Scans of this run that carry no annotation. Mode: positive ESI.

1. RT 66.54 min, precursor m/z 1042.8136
40-100% at m/z 560.5754, 658.5517.
10-40% at m/z 310.3097, 385.2727.
0-10% at m/z 91.0540, 93.0696, 95.0853, 105.0696, 107.0852, 109.1010, 117.0695, 119.0852, 121.1009, 131.0851, 307.2990, 392.2913, 542.5640, 578.5851, 640.5402.

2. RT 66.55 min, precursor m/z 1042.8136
40-100% at m/z 658.6744.
10-40% at m/z 1024.8668.
0-10% at m/z 269.2414, 307.3692, 310.3284, 385.4123, 404.0988, 405.3588, 560.6644, 578.6625, 579.7408, 635.5237, 640.5563, 660.1285, 661.9506, 986.8710, 988.6816, 1010.5709, 1026.3694.

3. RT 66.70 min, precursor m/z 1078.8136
40-100% at m/z 444.1830, 469.4091, 738.2823, 767.6228, 768.5885, 892.8452, 965.0531, 966.2007, 1020.0869, 1035.0151, 1061.2854, 1063.8152.
10-40% at m/z 246.2759, 332.3212, 439.2874, 443.2293, 792.7065, 795.6467, 956.1320, 984.7034, 1018.9056, 1051.1346.
0-10% at m/z 434.2677.

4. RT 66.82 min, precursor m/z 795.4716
40-100% at m/z 615.6890.
10-40% at m/z 617.7419, 633.7797, 654.1967, 752.7615, 777.7799.
0-10% at m/z 196.9971, 219.0696, 253.1916, 263.0164, 285.3515, 367.2253, 443.2195, 444.4283, 495.7126, 496.5891, 529.7870, 602.5706, 603.7450, 613.9473, 614.8105, 638.7681, 685.6182, 723.7911, 749.7816, 759.5763, 779.2080, 782.4476, 789.1163.

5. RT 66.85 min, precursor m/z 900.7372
40-100% at m/z 626.6940, 627.6299, 882.5062.
10-40% at m/z 274.9818, 625.5164.
0-10% at m/z 184.0999, 256.8276, 278.8955, 339.3996, 543.5630, 594.4164, 613.1792, 621.5831, 628.5519, 768.9591, 827.8945, 854.4213, 855.0782, 856.5093, 857.5582, 858.5782, 862.9872, 866.9073, 871.7373, 881.0007, 883.1985, 883.8517.

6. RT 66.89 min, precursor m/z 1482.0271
40-100% at m/z 876.5693, 877.5522, 878.5916, 879.6348.
10-40% at m/z 602.5988, 603.6683, 604.6459, 605.6056, 875.6709, 880.5885, 881.6545.
0-10% at m/z 577.5605, 598.4482, 601.6493, 606.6870, 623.9099, 631.5988, 849.7249, 852.5538, 853.6766, 854.6379, 857.5048, 858.6455, 859.6604, 860.7377, 861.6223, 885.7906, 893.4889, 901.5389, 903.6807, 905.6219, 921.8018, 1195.6624, 1421.3046, 1463.1759, 1464.1238.

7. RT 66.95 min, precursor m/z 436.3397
40-100% at m/z 391.3050.
10-40% at m/z 418.3221.
0-10% at m/z 123.0910, 172.1715, 211.0038, 225.1934, 231.1190, 268.2958, 322.0372, 322.9004, 324.0425, 324.9627, 352.3848, 376.3845, 377.4583, 378.3280, 381.3688, 386.4160, 390.3305, 392.2859, 407.4254, 419.4874, 428.2997.

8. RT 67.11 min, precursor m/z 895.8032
40-100% at m/z 836.7589.
10-40% at m/z 203.2509, 278.9958, 363.3766, 451.4529, 498.3917, 499.3705, 521.3926, 568.6197, 621.5354, 638.5349, 667.4719, 712.7571, 836.0344, 837.7697, 851.0668, 853.7998, 860.0900, 864.7188, 877.0416, 878.9907.
0-10% at m/z 399.3898, 497.3583, 515.6814, 599.6157, 600.5493, 604.4961, 625.5306, 629.8584, 639.9613, 644.5994, 695.8988, 810.5950, 812.7794, 814.9882, 839.9576.

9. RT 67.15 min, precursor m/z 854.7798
40-100% at m/z 391.7457, 465.4731, 479.6622, 796.2031, 836.8267, 837.8257.
10-40% at m/z 346.2825, 546.7966, 564.4911, 576.4109, 630.7005, 726.7050, 778.0251, 780.9302, 782.9447, 785.1241, 796.8820.
0-10% at m/z 462.3006, 691.6304, 808.9205.

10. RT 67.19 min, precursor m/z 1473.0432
40-100% at m/z 872.5149, 874.5446, 875.6078, 876.6742, 897.6626, 898.4727.
10-40% at m/z 575.6207, 597.6536, 599.6888, 601.6112, 602.7275, 622.5857, 623.7650, 624.6163, 650.6650, 847.5765, 848.8110, 849.5632, 850.5209, 851.5864, 852.4916, 856.5604, 869.5031, 871.6455, 873.6421, 877.5476, 878.6963, 895.4929, 896.5135, 899.6429, 903.4926, 921.5625, 923.5648, 1216.9138, 1218.7197, 1417.1177.

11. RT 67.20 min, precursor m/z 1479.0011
40-100% at m/z 877.5809.
10-40% at m/z 603.6062, 875.6271, 876.6202, 878.5638.
0-10% at m/z 577.6707, 578.7659, 601.5634, 602.6008, 604.6243, 605.5905, 627.6285, 628.5742, 851.5977, 852.6678, 853.6521, 858.5537, 859.5978, 860.6068, 874.7104, 879.5712, 901.5638, 902.5670, 903.6377.

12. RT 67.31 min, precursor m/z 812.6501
40-100% at m/z 184.0729, 207.9975.
10-40% at m/z 185.0766, 605.5493.
0-10% at m/z 95.0853, 109.1009, 110.0210, 111.1173, 120.9658, 124.9997, 146.9815, 186.0773, 264.2675, 265.2704, 266.2739, 627.5300, 671.5020, 714.4582.

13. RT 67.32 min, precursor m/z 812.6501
40-100% at m/z 631.7376, 632.7552, 650.7260.
10-40% at m/z 207.9659, 390.3801, 616.7756, 630.7996, 649.8318, 651.4650, 753.6124, 776.9362, 794.7543.
0-10% at m/z 295.3582, 386.3281, 435.7120, 438.5231, 454.2487, 508.4813, 528.1826, 530.4299, 547.2574, 627.5261, 633.9141, 645.7643, 648.8524, 660.0836, 671.5903, 714.5873, 725.3578, 752.5072, 754.9849, 768.8879, 769.6489, 778.0247, 784.7894, 795.8269.

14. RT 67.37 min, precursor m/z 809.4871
40-100% at m/z 435.4636.
10-40% at m/z 184.0841, 340.1088, 792.6890.
0-10% at m/z 318.0846, 327.3467, 349.3807, 425.4468, 433.8771, 436.9556, 507.5545, 647.6031, 711.7694, 712.6362, 747.5199, 750.5061, 791.8541.

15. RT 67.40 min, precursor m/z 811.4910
40-100% at m/z 183.9930, 417.4752, 419.4952, 435.4630, 436.4714, 437.4613, 752.6620, 794.3518.
10-40% at m/z 340.0552, 341.0597, 341.8952, 630.6418, 631.7485, 649.7731, 713.5383, 751.5851.
0-10% at m/z 153.1936, 181.1416, 185.0127, 208.0202, 225.2239, 251.1829, 305.2887, 321.3065, 438.3375, 627.5721, 628.6557, 648.7170, 670.8085, 674.5129, 723.8586, 750.2262, 753.6111, 767.7347, 768.7826, 792.7753.

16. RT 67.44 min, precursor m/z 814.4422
40-100% at m/z 184.0728, 814.4417.
10-40% at m/z 164.0081, 651.5266, 673.5140.
0-10% at m/z 120.9654, 127.9967, 142.0069, 159.9784, 207.9985, 210.8509, 231.1202, 253.0072, 280.6977, 305.3002, 420.8773, 644.6547, 684.8465, 733.8450, 743.2141.

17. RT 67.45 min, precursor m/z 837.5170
40-100% at m/z 653.6144, 779.5950, 791.5614, 819.7976, 820.6605.
10-40% at m/z 184.0733, 368.4316, 422.3501, 469.4608, 554.2567, 630.6609, 652.3890, 656.6555, 658.7128, 660.7076, 676.7211, 733.9293, 750.7178, 761.4038, 765.7179, 778.8362, 824.2911.
0-10% at m/z 208.1246, 740.6266, 776.8779.

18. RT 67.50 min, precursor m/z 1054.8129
40-100% at m/z 995.8416.
10-40% at m/z 526.4297, 750.7369, 768.7535, 871.8076, 1037.1648, 1038.0835.
0-10% at m/z 428.3954, 494.3531, 508.5311, 544.4399, 555.9534, 586.6732, 640.9128, 724.8947, 782.7799, 787.0370, 795.6077, 824.7856, 847.9999, 849.8137, 872.5946, 917.6818, 943.2285, 953.1726, 966.8014, 972.0499, 981.0618, 992.1489, 993.1935, 994.8051, 997.1577, 1010.8154, 1011.5955, 1019.0475, 1036.2928.

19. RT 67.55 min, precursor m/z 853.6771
40-100% at m/z 246.2066, 375.6939, 559.5128, 599.4117, 690.5363, 708.6003, 755.7646, 782.5464, 794.6676, 795.9652, 821.3400, 834.8873, 842.8392.
10-40% at m/z 262.2177, 579.5736, 621.9751, 835.9808.

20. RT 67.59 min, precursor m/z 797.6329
40-100% at m/z 197.1078, 765.6432.
10-40% at m/z 198.1288, 199.1875, 531.4955, 536.4934, 545.5925, 550.5365, 551.9076, 577.5967, 578.5920, 579.5903, 600.7141, 601.6650, 613.8925, 617.6650, 619.6783, 635.6555, 647.6932, 672.4573, 685.7860, 714.5874, 715.5214, 741.7050, 766.7283, 779.7822.
0-10% at m/z 229.1377, 363.3313, 369.4146, 381.4276, 546.6894, 597.8544, 701.7163, 709.5135, 751.7656, 753.3643.

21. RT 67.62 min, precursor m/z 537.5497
40-100% at m/z 483.6737.
10-40% at m/z 396.4604, 447.4642, 482.5626.
0-10% at m/z 183.1018, 200.2033, 253.3011, 299.1735, 308.3129, 315.3261, 350.4117, 362.1041, 363.2769, 425.5120, 481.4640, 519.7116.

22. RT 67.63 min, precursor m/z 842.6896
40-100% at m/z 184.0730.
10-40% at m/z 197.0812, 198.0831.
0-10% at m/z 95.0859, 195.0354, 319.0916, 376.4293, 410.8455, 423.3836, 451.4130, 454.4074, 584.0591, 631.3815, 636.2046, 666.6703, 702.3282, 779.9724.

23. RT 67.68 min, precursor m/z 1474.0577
40-100% at m/z 849.5353, 850.5817, 871.5112, 877.5867, 899.5143, 900.5155.
10-40% at m/z 575.6056, 577.6328, 599.6844, 601.5609, 603.6370, 604.5970, 623.6600, 624.5565, 625.5657, 626.5981, 851.5553, 852.5791, 853.5879, 854.5858, 872.4991, 873.5273, 874.5499, 875.5901, 876.6249, 878.5352, 879.5779, 881.6216, 882.5792, 897.5433, 898.5573.
0-10% at m/z 576.6356, 578.5807, 597.5883, 855.5629, 880.5054.

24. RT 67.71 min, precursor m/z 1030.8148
40-100% at m/z 970.7881, 1011.9419.
10-40% at m/z 561.8789, 846.9843, 1013.1361.
0-10% at m/z 380.3504, 383.2032, 504.0285, 565.8794, 589.5732, 605.8627, 610.5317, 619.5400, 624.3648, 629.6184, 644.6432, 646.5582, 719.7820, 724.8512, 761.8899, 777.8060, 782.9298, 797.9637, 816.1650, 833.1370, 845.6719, 856.2235, 867.7354, 880.8385, 919.1549, 941.8324, 951.9800, 966.3143, 988.0707, 995.5720, 1006.2996.

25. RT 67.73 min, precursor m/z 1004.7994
40-100% at m/z 584.7018, 585.6887, 603.7319, 683.5882, 767.0967, 944.8208, 986.9591.
10-40% at m/z 371.2368, 478.5471, 531.7185, 587.6705, 613.9072, 614.7863, 619.3651, 631.7850, 718.5643, 754.8977, 770.4515, 821.9332, 822.8470, 860.6903, 863.9329, 875.9987, 888.4702, 909.2238, 912.1514, 941.9714, 943.8563, 949.7152, 953.7507, 961.1808, 962.0966, 973.6995, 977.5114, 986.0999, 987.9425.

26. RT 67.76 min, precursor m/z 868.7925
40-100% at m/z 698.3177, 809.5704, 850.1816, 850.9075, 851.7599.
10-40% at m/z 360.1403, 431.4012, 511.7027, 601.7039, 613.1165, 685.4139, 705.0405, 723.0553, 742.8895, 842.0564, 853.5172, 854.8324.
0-10% at m/z 441.3979, 586.7585, 655.7223.

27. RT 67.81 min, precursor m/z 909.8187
40-100% at m/z 649.5701, 891.8873.
10-40% at m/z 623.6912, 627.3569, 657.3058, 667.7288, 751.0759, 766.7489, 780.3046, 801.7386, 826.9806, 849.6304, 865.6927, 880.9679, 881.6392, 890.9022, 892.9739, 894.7875, 905.0719, 906.7103.
0-10% at m/z 257.1884, 413.1292, 563.4727, 613.6368, 626.5575, 628.3937, 699.8688, 702.7478, 743.8076, 750.1270, 768.8708, 825.7292, 850.5602, 855.8898, 864.0472, 874.9918.

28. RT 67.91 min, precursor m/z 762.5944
40-100% at m/z 183.9563.
0-10% at m/z 184.9791, 185.9734, 378.3271, 505.5308, 577.5996, 621.5472, 719.5541, 743.7352, 744.7509, 745.7294.

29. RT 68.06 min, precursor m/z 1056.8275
40-100% at m/z 792.6921, 997.7109, 1038.9718.
10-40% at m/z 430.2770, 448.4118, 504.4451, 522.6721, 728.5110, 752.5098, 768.7184, 769.7089, 770.7817, 775.1309, 872.4150, 873.8068, 874.7131, 898.9771, 942.9037, 973.8931, 999.1339, 1012.1561, 1022.2206, 1040.3573.
0-10% at m/z 263.3102, 405.1274, 492.2773, 527.3470, 607.4728, 635.4381, 727.4386, 744.6212, 801.5564, 945.7208, 983.5409, 989.1797, 995.0995.

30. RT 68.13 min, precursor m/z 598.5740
40-100% at m/z 598.5695.
0-10% at m/z 267.1725, 269.2406, 311.3737, 376.3432, 400.8341, 463.2277, 538.4829, 541.3956, 543.5850, 552.5200, 570.6237, 580.4131.

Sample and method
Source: Mus musculus
Acquired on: LTQ Orbitrap Velos
Preparation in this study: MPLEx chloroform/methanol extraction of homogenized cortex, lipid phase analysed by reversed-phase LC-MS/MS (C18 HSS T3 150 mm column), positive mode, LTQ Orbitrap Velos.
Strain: C57BL/6J
Extract: MPLEx chloroform/methanol, lipid phase
Method: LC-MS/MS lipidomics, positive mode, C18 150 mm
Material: brain cortex
Treatment: mock (PBS)
Time: 6 days
Data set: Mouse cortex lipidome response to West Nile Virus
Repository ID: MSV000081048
